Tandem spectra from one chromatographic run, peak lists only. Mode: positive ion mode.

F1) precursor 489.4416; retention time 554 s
large, >15%: 284.2977, 364.3651, 365.3649, 420.4372
small, <15%: 95.0855, 109.1080, 121.1049, 125.0940, 135.1043, 135.1198, 143.0895, 149.1267, 153.1327, 156.1409, 163.1418, 182.1686, 182.1924, 191.1770, 265.2563, 282.2538, 282.2895, 365.3195, 420.3950, 421.4163, 486.3110, 486.3651, 487.3305, 487.3679

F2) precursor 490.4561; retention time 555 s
large, >15%: 149.1297, 182.1917, 252.2293, 284.2957, 285.2936, 420.3975, 420.4764, 421.4298
small, <15%: 95.0932, 100.1091, 107.0859, 135.1134, 137.0989, 137.1388, 162.0857, 183.1888, 203.1840, 252.2720, 253.2124, 265.1908, 282.2470, 285.2586, 286.2845, 304.1965, 364.3320, 365.3296, 421.4839, 490.4494

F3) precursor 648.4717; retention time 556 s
large, >15%: 177.0971, 188.0832, 188.1115, 190.0959, 190.1250, 190.1542, 207.1019, 227.1173, 245.1066, 245.1390, 281.1425, 286.1476, 287.1035, 304.1612, 304.2022, 322.1320, 322.1716, 332.2338, 350.1118, 378.1786, 378.2337, 378.2928, 379.1913, 379.2729, 434.3424, 490.4306, 509.4694, 509.5089

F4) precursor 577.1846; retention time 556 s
large, >15%: 187.1049, 187.1443, 243.1559, 354.0728, 410.1395, 410.1693, 411.1527, 411.1947, 411.2458, 412.1956
small, <15%: 173.0674, 188.0926, 188.1480, 201.1901, 215.1638, 244.2062, 261.1943, 354.1008, 354.1634, 382.1700, 382.2251, 382.2584, 412.1051, 412.1483, 412.2542, 413.1639, 413.2325, 466.2815

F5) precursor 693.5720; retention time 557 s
large, >15%: 95.0770, 95.0894, 123.1162, 151.1406, 299.2168, 299.2491, 299.2656, 299.2938, 523.4225, 523.4622, 523.5426, 551.5000, 551.5472, 551.6484, 552.4874, 552.5794, 553.5375
small, <15%: 111.1284, 117.0900, 235.2350, 300.3097, 313.2326, 322.1381, 327.2772, 327.3412, 524.4869, 553.4595, 553.5040

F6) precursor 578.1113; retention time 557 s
large, >15%: 187.1219, 243.1725, 243.1952, 354.1071, 410.1830, 411.1695
small, <15%: 159.1329, 165.9874, 173.1113, 173.1271, 173.1491, 173.1673, 188.0988, 188.1225, 188.1479, 201.1780, 215.1604, 215.2029, 229.1382, 244.2071, 244.2472, 261.1197, 261.1566, 262.1231, 354.1659, 382.1241, 382.1780, 412.1785

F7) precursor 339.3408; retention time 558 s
large, >15%: 97.1103, 111.0830, 135.1266, 256.2437, 256.2801, 257.2384, 257.2833
small, <15%: 95.0814, 97.0527, 97.0927, 107.0686, 110.1120, 111.1016, 111.1244, 121.1014, 122.0986, 144.1588, 149.1148, 153.1576, 163.1699, 165.0125, 167.1642, 177.1425, 177.1797, 181.1594, 223.2183, 247.2144, 247.2643

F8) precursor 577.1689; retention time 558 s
large, >15%: 187.0999, 187.1312, 243.1898, 243.2207, 354.0631, 410.1194, 410.1791, 410.2161, 411.1211, 411.1955
small, <15%: 163.1091, 165.8215, 187.1444, 215.2085, 216.2182, 243.1498, 243.1639, 252.1073, 259.2176, 261.1034, 305.1663, 354.0944, 379.2152, 411.0830, 412.1241, 412.2179, 517.4083, 575.5561

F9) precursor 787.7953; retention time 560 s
large, >15%: 394.4068, 395.4134
small, <15%: 101.1062, 126.0576, 177.1315, 184.0715, 188.1057, 209.1209, 241.9273, 297.2577, 299.2597, 312.2995, 313.3170, 319.2491, 393.3911, 394.4803, 396.3821, 396.4085, 397.4450, 476.1599, 478.3950, 490.1963, 504.3359, 562.3333, 563.2255, 684.5359, 752.5928, 785.4307

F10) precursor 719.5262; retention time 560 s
large, >15%: 195.0049, 196.0028, 299.2646, 313.2706, 327.0934, 419.2315, 453.1753, 453.2249, 453.2555, 579.3668, 579.4047, 593.3911, 594.4183, 717.4872, 717.5304, 719.5314
small, <15%: 95.1004, 121.1066, 135.0981, 209.1547, 308.1689, 327.3271, 328.0802, 454.2409, 467.2187, 523.4839, 550.5164, 551.4814

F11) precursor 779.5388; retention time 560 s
large, >15%: 138.0618, 144.0693, 167.9904, 394.4196, 453.2177, 453.2455, 467.2133, 524.3148, 524.3581, 525.3377, 536.3447, 579.3882, 580.4089, 593.3090, 593.3471, 593.4095, 594.3715, 594.3963, 719.5541, 720.4431, 720.5451, 721.4922, 721.5539, 741.5040, 777.6052
small, <15%: 105.0699, 327.0800, 579.3401

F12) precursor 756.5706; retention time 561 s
large, >15%: 126.0594, 138.0511, 144.0610, 168.0651, 186.0799, 204.0868
small, <15%: 96.0432, 97.0641, 114.0853, 121.0924, 123.1317, 126.0894, 138.1443, 139.0571, 140.0518, 157.1196, 168.1118, 187.0625, 195.0025, 197.1428, 205.0764, 250.1357, 313.2657, 431.2274, 537.5303, 538.4846, 753.5094, 756.5789

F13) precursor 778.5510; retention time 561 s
large, >15%: 117.0725, 167.0751, 190.1658, 224.0907, 308.1249, 391.1920, 453.2702, 467.2329, 579.3419, 593.3225, 593.3696, 593.4156, 593.4658, 715.5541, 719.5037, 719.6694, 720.4708, 720.5242, 720.5743
small, <15%: 159.1157, 186.0826, 191.1237, 226.0501, 308.1724, 371.0998, 454.2207, 524.3228, 718.5871

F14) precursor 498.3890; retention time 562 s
large, >15%: 129.0331, 129.0725, 129.0990, 137.0433, 164.0566, 165.0651, 207.1151, 208.1200, 241.1025
small, <15%: 111.0952, 121.0587, 121.1059, 128.0511, 130.1012, 138.0542, 163.0586, 167.9966, 205.0914, 207.1800, 223.1173, 231.1343, 242.1200, 291.0928, 305.2166, 316.2466, 432.3370, 458.2250, 470.2182

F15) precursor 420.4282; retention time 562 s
large, >15%: 96.0919, 100.0752, 109.0944, 121.0962, 121.1123, 128.1092, 152.1201, 153.1383, 156.1431, 163.1481, 166.0149, 169.0085, 173.1178, 184.1587, 194.1939, 199.9883, 216.1044, 217.1911, 223.1957, 229.0945, 247.2243, 252.2247, 253.2085, 305.3207, 325.2039, 336.3391, 338.3578, 359.3341

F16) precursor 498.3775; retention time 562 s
large, >15%: 105.0260, 105.0671, 129.0705, 130.0770, 135.0285, 137.0382, 137.0536, 142.1063, 174.9978, 191.1829, 207.1208, 208.1076, 239.0957, 241.0981, 333.1979, 338.3076, 450.4649, 496.4672
small, <15%: 139.0207, 169.0663, 179.0664, 200.8679, 209.1129, 223.1268, 240.1041, 242.0836, 258.0816, 334.2638

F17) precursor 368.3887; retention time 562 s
large, >15%: 130.1609, 284.3004, 285.3125, 312.3268, 366.3766
small, <15%: 131.0884, 131.1666, 142.1177, 149.0963, 149.1490, 157.1022, 166.9971, 175.1449, 186.1111, 187.1111, 196.2198, 210.2675, 211.1709, 225.0982, 256.2636, 257.2360, 286.3089, 313.3304, 313.3629, 314.3270, 323.2501, 327.1814, 366.3493

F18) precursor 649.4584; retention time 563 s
large, >15%: 98.9703, 134.1192, 139.0513, 149.0821, 167.9772, 192.1663, 195.0827, 213.0907, 225.0752, 230.0559, 268.3061, 300.2272, 303.2918, 304.1230, 304.1754, 509.4274, 509.5038, 535.3403, 537.3020, 537.3700, 538.3154, 589.4305, 589.4677, 609.3727, 647.3929, 647.4567, 647.5200, 647.6022

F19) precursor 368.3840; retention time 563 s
large, >15%: 130.1500, 284.2984, 285.3005, 312.3440, 366.3862
small, <15%: 97.1049, 116.1026, 131.1456, 149.0351, 162.0448, 165.9629, 167.1477, 190.0814, 199.9666, 201.1857, 201.9722, 214.2308, 218.1875, 256.2751, 284.2080, 285.2367, 286.2875, 286.3513, 312.3022, 312.3777, 345.2598, 366.2942, 366.3348

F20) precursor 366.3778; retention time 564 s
large, >15%: 284.2845, 284.3235, 285.2913
small, <15%: 97.1147, 107.0569, 121.0872, 130.1435, 130.1698, 165.9873, 171.1363, 195.1044, 196.1436, 199.9835, 205.1893, 223.2104, 247.2280, 256.2391, 283.9951, 284.2105, 285.2013, 285.9550, 312.2334, 312.3138, 316.2065, 364.2906, 364.3258

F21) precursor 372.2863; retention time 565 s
large, >15%: 136.0280, 148.0008, 148.0148, 148.0417, 149.0093, 149.0386, 150.0197, 150.0387, 162.0092, 162.0449, 176.0730, 190.0585, 190.0950, 218.0729, 218.1101, 246.0973, 246.1566, 330.2537
small, <15%: 163.0556, 164.0623, 176.0478, 204.0914, 232.0751, 232.1340, 260.1177, 260.1830, 274.2053, 288.1794

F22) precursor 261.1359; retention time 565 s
large, >15%: 187.1160, 219.0969

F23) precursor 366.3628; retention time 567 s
large, >15%: 199.9592, 284.3040, 366.3616
small, <15%: 98.0985, 100.1013, 114.1003, 114.9809, 141.1182, 165.9604, 167.9923, 184.1794, 186.1759, 186.2264, 198.1250, 214.9792, 240.1935, 282.3065, 285.2686, 285.3161, 286.3198, 287.2842, 300.7598, 302.3018, 312.3393, 312.3616, 313.3089, 346.0401, 364.3696

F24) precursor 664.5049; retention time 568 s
large, >15%: 156.0373, 225.0945, 308.1367, 308.1605, 319.1723, 509.4659, 510.4714, 523.4604, 661.4683
small, <15%: 95.0570, 97.1031, 121.1227, 143.0593, 147.1022, 160.0661, 173.1372, 187.0899, 187.2255, 188.1961, 191.1845, 191.2200, 213.1823, 224.0811, 259.2564, 296.1791, 365.2165, 508.2684, 560.4395

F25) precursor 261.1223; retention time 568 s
large, >15%: 147.0885, 155.1193, 167.0751, 184.1021, 203.9534, 205.1004, 223.1185, 244.1103

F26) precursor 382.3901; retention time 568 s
large, >15%: 102.0833, 130.1677, 143.0878, 150.0887, 159.1358, 161.1007, 172.1733, 187.1665, 188.1495, 213.9735, 233.2175, 246.1188, 248.2422, 256.2713, 258.3178, 270.2770, 271.3116, 298.3036, 299.2114, 324.0725, 326.3353, 326.3927, 327.3282, 357.4313, 377.3439, 380.3593, 380.4124, 380.4704

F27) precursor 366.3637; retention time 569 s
large, >15%: 102.0995, 284.2824, 284.3099, 285.3082, 285.3494
small, <15%: 95.0924, 100.0645, 102.0758, 109.0639, 109.1102, 124.1051, 130.1546, 137.1200, 152.1358, 158.1227, 158.1930, 159.1252, 172.1757, 186.1565, 200.1902, 238.1534, 242.2386, 270.1645, 285.2523, 312.3155, 325.3454, 364.3401, 364.3672

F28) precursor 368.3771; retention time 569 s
large, >15%: 102.0870, 116.1098, 284.2035, 284.2674, 284.2999, 285.3010, 366.3633, 368.3753
small, <15%: 100.0621, 124.1218, 130.1649, 149.0370, 166.9814, 170.1403, 191.1758, 199.9585, 200.1890, 242.2650, 260.1255, 266.2691, 285.0089, 286.2704, 298.3013, 312.3583, 324.3217, 327.3458, 366.2391, 366.3034

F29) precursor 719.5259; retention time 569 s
large, >15%: 173.1161, 194.9995, 299.2003, 299.2570, 308.1388, 308.1697, 312.2425, 325.2540, 419.2253, 453.1814, 453.2350, 523.4541, 549.4607, 579.3369, 593.3887, 717.4172, 717.4649, 717.5089
small, <15%: 111.1200, 262.1861, 306.1292, 311.2388, 313.2903, 524.4470, 550.4672, 550.5388, 594.3372, 594.4045

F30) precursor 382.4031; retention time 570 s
large, >15%: 326.3202, 326.3715, 382.3975
small, <15%: 130.1664, 131.0711, 133.0930, 145.0965, 165.9673, 169.9916, 198.2244, 199.9662, 221.2240, 246.1338, 256.2777, 261.0308, 270.2511, 298.2522, 298.2972, 299.3100, 300.2407, 307.1809, 326.2710, 327.2765, 327.3427, 341.2215, 360.0895, 380.3881

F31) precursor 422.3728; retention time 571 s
large, >15%: 121.1009, 125.0993, 134.0985, 148.1245, 196.1121, 205.1939, 218.0031, 225.1325, 253.1495, 255.0970, 256.2688, 257.2129, 258.0080, 260.0073, 268.2748, 336.1866, 336.2616, 337.2337, 337.2584, 337.2956, 338.3271, 338.3578, 341.3628, 350.2822, 354.1712, 373.3754, 420.3964, 420.4430

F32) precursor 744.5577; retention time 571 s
large, >15%: 126.0631, 138.0551, 144.0743, 168.0619, 186.0732, 194.9991, 204.0814, 204.0981, 419.2393, 433.2368, 741.4885, 741.5338, 742.4644, 742.5129, 744.5488
small, <15%: 139.0574, 196.0164, 205.1047, 216.1110, 299.2649, 313.3028, 402.2407, 413.2155, 445.2195, 446.2267, 549.5029, 551.4954, 574.4285

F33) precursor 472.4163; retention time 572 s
large, >15%: 107.0444, 284.3065, 285.2834, 366.3916
small, <15%: 106.9637, 107.0619, 112.1288, 117.0236, 133.1073, 137.1288, 172.1423, 175.1638, 199.1230, 206.1498, 218.1098, 219.2134, 225.1554, 266.2966, 267.1981, 285.3122, 286.3115, 303.1687, 305.0304, 367.3645, 367.3904, 367.4246, 469.3581, 470.4691

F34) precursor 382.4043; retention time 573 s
large, >15%: 326.3649, 382.3987
small, <15%: 95.0894, 123.1058, 128.1334, 130.1563, 131.1611, 155.0966, 159.1081, 186.1720, 200.2036, 230.2324, 250.2790, 270.2747, 270.3005, 271.2759, 282.2795, 298.2558, 298.2982, 299.2865, 302.2221, 312.3001, 312.3495, 326.2878, 326.3298, 327.3395, 327.4077, 380.3917

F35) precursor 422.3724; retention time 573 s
large, >15%: 118.0649, 120.0883, 121.1134, 133.1040, 134.0882, 134.1076, 135.1294, 145.0901, 148.1098, 159.1239, 162.1283, 167.9905, 168.0206, 200.1282, 211.9424, 257.2249, 257.2596, 258.2294, 260.2405, 322.2277, 333.1170, 336.2530, 337.1988, 337.2963, 338.2952, 338.3836, 351.2674, 420.3950

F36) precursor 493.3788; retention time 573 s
large, >15%: 269.1244, 269.1606, 381.2226, 381.2814, 382.2476, 451.0276, 493.3857
small, <15%: 111.1244, 134.0944, 135.1270, 145.1050, 181.9780, 201.2160, 223.1382, 227.1863, 251.0459, 252.1950, 262.8776, 263.8785, 288.7592, 289.8073, 291.7769, 319.7914, 328.2548, 331.0571, 334.7789, 363.7507, 381.0012

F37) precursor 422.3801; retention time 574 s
large, >15%: 95.1094, 106.0298, 119.0775, 120.0930, 128.0722, 134.0971, 134.1240, 135.1112, 136.0451, 148.0943, 148.1181, 148.1415, 149.1213, 167.9944, 173.1298, 173.1667, 176.1474, 201.1558, 215.1651, 229.2057, 251.1582, 280.2259, 322.2597, 336.1844, 336.2675, 336.3147, 337.2565, 350.2430

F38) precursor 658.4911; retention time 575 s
large, >15%: 95.0866, 195.0648, 239.2437, 241.0947, 434.2350, 546.3764, 546.4091, 547.3912
small, <15%: 138.1324, 155.0146, 189.1639, 216.1364, 222.2207, 241.1806, 266.1504, 295.2056, 414.1577, 416.2535, 432.2689, 434.2738, 434.3036, 436.2488, 516.2740, 548.3908, 549.2799, 555.3867, 572.4793, 617.9884

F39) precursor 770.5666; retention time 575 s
large, >15%: 126.0576, 138.0541, 139.0618, 144.0668, 168.0767, 186.0838, 195.0094, 204.0871, 205.0874, 382.2341, 666.5461
small, <15%: 109.0325, 165.0812, 166.0874, 169.0680, 195.0487, 215.2048, 227.2147, 228.0808, 299.2775, 451.2221, 553.5583, 625.4598, 667.4976, 766.5821, 767.4622, 767.5075, 767.5974

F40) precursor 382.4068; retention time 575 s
large, >15%: 116.1138, 130.1375, 130.1680, 131.1663, 144.1478, 166.9779, 168.9787, 200.2396, 257.1773, 270.2920, 281.1099, 296.8561, 312.1436, 317.0672, 326.3448, 366.2836, 380.3608, 380.4239

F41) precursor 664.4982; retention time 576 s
large, >15%: 95.0897, 109.0997, 123.1262, 125.0549, 137.1464, 149.1500, 177.1727, 194.1909, 225.0965, 251.1096, 259.2563, 271.1231, 310.2419, 348.2505, 359.1780, 373.2977, 402.2838, 509.3720, 509.4424, 509.4944, 510.3795, 510.4429, 510.4898, 511.4151, 511.5249, 563.4213, 603.5210, 622.0146

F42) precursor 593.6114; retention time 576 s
large, >15%: 309.3197, 309.3459, 310.2283, 310.2868, 310.3263, 310.3753, 311.3343, 312.3214, 327.3461
small, <15%: 119.0677, 167.9719, 183.0580, 189.1650, 245.2280, 257.1814, 283.0024, 285.0428, 306.2991, 309.2635, 311.1947, 312.3479, 317.0973, 327.3029, 328.2221, 328.3405, 355.3854, 357.1106, 406.8045

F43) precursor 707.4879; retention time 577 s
large, >15%: 95.0871, 97.0625, 97.1055, 220.2151, 252.2103, 259.1302, 299.2639, 300.2575, 311.2687, 312.2955, 313.2119, 313.2754, 463.1524, 535.4137, 535.4806, 535.5395, 535.5679, 536.4360, 536.4783, 536.5063, 537.4376, 537.4792, 537.5157, 538.4736, 538.5144, 551.5532, 564.5388, 704.5261

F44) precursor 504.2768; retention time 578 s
large, >15%: 167.9840
small, <15%: 95.0636, 109.1252, 111.0689, 123.0904, 148.9527, 153.1216, 159.0561, 159.1098, 160.0790, 161.1096, 165.1020, 165.1560, 168.0185, 168.9467, 168.9838, 169.9763, 170.9825, 192.1638, 221.2108, 235.2405, 251.0115, 255.1688, 261.1613, 267.2834, 351.2413, 402.2772, 501.3438

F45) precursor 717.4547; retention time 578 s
large, >15%: 194.9979, 453.2411, 523.4861, 593.4062
small, <15%: 111.1117, 124.9239, 133.0932, 149.1301, 176.9826, 188.0799, 311.2309, 325.2963, 327.0723, 401.1897, 419.2469, 453.1756, 454.1557, 467.2362, 524.5245, 537.5276, 549.4827, 549.5310, 579.3588, 579.3916, 593.3608, 594.2875, 594.3264, 715.4060

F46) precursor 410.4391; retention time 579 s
large, >15%: 284.2546, 284.2999, 285.3026
small, <15%: 100.0795, 102.1059, 116.1044, 116.1585, 117.1086, 130.1283, 144.1454, 172.1715, 175.1024, 177.1681, 206.0712, 206.1113, 207.1048, 215.0585, 246.9603, 256.2012, 256.2766, 285.2177, 285.2604, 325.3341, 326.2759, 326.3129, 326.3536, 408.4299, 410.4332

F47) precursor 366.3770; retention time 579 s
large, >15%: 284.1962, 284.2414, 284.2974, 285.3025, 366.3764
small, <15%: 97.0947, 102.0861, 103.0372, 121.1047, 125.1272, 130.1208, 156.1252, 166.9953, 169.0928, 198.1852, 199.8964, 199.9303, 212.1775, 214.2043, 228.1477, 256.2753, 266.9260, 282.1772, 283.3192, 285.2042, 287.0260, 337.1183, 364.3663

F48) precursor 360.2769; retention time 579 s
large, >15%: 133.0829, 148.9711, 149.0040, 149.0319, 150.0270, 155.8651, 163.0312, 163.0857, 177.0486, 191.1727, 195.1687, 250.9801, 289.1216, 344.1688, 358.7056

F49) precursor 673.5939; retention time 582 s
large, >15%: 177.0953, 193.1343, 265.1619, 265.1842, 337.2543, 497.4254, 535.4785
small, <15%: 95.0721, 96.0515, 145.1192, 168.0044, 175.1224, 178.1055, 191.0881, 193.0940, 299.2329, 299.2586, 337.1603, 338.2091, 338.2559, 353.2543, 409.3222, 410.3044, 425.2987, 425.3359, 497.3770, 498.4103, 670.4436

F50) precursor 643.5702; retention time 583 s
large, >15%: 177.1107, 193.0773, 193.1048, 193.1350, 337.2151, 337.2466, 337.2811
small, <15%: 123.8716, 148.0859, 178.0405, 178.1065, 179.1207, 194.0847, 194.1526, 245.0953, 252.1726, 265.1659, 337.1799, 338.3136, 353.2930, 354.3117, 355.2720, 497.2846, 497.3276, 497.3784, 497.4287, 641.4209, 641.4867

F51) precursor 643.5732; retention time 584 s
large, >15%: 177.0675, 177.1064, 193.1039, 337.1830, 337.2760, 338.2439, 353.2763, 421.4119, 497.2584
small, <15%: 159.0692, 169.0090, 192.9946, 194.1137, 249.1436, 265.1559, 319.2203, 337.1459, 338.2774, 343.1248, 353.2345, 409.3452, 480.9902, 497.1332, 497.4654, 498.4849, 530.3036, 605.4915, 628.5580

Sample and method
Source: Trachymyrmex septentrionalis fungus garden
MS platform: maXis
Sample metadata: method: C18 UHPLC, maXis Q-TOF ESI; extract: DCM:MeOH 2:1; material: fungus garden
Study: 20180213 NSF FGA metadata MassIVE
MassIVE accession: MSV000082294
